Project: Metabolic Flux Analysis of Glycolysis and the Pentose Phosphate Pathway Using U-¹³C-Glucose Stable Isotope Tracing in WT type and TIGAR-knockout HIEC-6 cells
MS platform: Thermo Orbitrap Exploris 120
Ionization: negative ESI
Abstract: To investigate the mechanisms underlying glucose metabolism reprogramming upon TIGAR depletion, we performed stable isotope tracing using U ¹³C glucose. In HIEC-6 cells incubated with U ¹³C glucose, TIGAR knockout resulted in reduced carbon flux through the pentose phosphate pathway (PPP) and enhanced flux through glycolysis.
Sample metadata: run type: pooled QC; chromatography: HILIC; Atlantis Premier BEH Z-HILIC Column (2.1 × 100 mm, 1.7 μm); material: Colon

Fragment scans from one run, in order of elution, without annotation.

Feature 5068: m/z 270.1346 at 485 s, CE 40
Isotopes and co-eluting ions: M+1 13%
202.0788 100
203.0869 89
201.0715 27
270.1365 7
114.9346 4
53.9463 3

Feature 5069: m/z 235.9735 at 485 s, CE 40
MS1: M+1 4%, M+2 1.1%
116.9286 100
59.0139 83
203.0872 28
202.0788 28
201.0717 10
60.0172 6
133.9676 4
99.9262 4
162.9165 3
100.9342 3
89.9787 3
177.9026 2
178.9108 2
177.9583 2
194.9826 2
192.9836 1
79.9575 1

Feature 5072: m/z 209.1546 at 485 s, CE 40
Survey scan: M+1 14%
202.0788 100
203.0871 93
201.0718 34
209.1545 23
134.8948 7
99.9260 4
71.0325 3

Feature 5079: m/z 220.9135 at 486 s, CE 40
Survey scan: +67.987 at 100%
203.0870 100
202.0788 95
201.0716 38
156.9210 27
59.0140 12
138.9096 6
90.0019 3
115.9223 3
111.0898 3
202.0584 3

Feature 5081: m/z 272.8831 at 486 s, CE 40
116.9286 100
202.0788 41
203.0871 38
272.8832 24
201.0714 16
254.8733 4
236.8626 3
110.0942 1
239.1179 1
216.0907 1
99.9253 1

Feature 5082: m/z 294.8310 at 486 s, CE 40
202.0788 100
276.8205 96
203.0867 90
116.9286 34
201.0719 33
259.8185 27
294.8316 21
194.9053 15
176.8956 11
203.0507 4
244.8289 4
115.8675 3

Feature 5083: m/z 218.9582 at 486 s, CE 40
202.0788 100
203.0872 96
201.0715 31
201.8505 26
162.9160 24
159.9451 10
116.9287 10
115.9557 9
178.9115 8
177.9036 6
174.9688 6
59.0141 6
118.9271 5
202.9778 4
200.9305 4
144.9061 4
100.9343 3
72.0385 3
117.9287 3

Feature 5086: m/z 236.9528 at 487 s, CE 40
116.9286 100
59.0138 86
203.0867 29
202.0788 28
201.0716 11
60.0172 7
133.9675 4
162.9162 4
194.9822 3
177.9585 2
99.9258 2
177.9039 2
100.9339 2
187.9240 2
178.9113 2
89.9785 1
192.9829 1
203.0499 1
116.9623 1

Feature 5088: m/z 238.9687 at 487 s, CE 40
223.0289 100
203.0875 86
202.0788 84
201.0717 36
59.0140 35
116.9290 23
115.9208 15
194.9071 11
74.9911 9
91.0225 9
118.9278 7
149.0104 6
61.9886 4
142.9256 3
179.9542 3
93.0019 3
176.8975 3

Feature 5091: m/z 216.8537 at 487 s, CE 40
199.8512 100
116.9286 78
216.8539 73
203.0869 45
202.0788 42
59.0139 20
201.0716 18
174.9922 7
99.9264 4
199.8271 3
202.1030 2
116.9012 1
163.1160 1
129.9982 1

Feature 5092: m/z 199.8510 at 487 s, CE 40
199.8508 100
99.9260 44
187.6107 19
147.3783 17

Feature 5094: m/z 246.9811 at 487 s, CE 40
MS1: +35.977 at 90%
203.0871 100
202.0788 100
201.0721 37
59.0139 13
202.9769 3
90.0679 3
141.0174 3
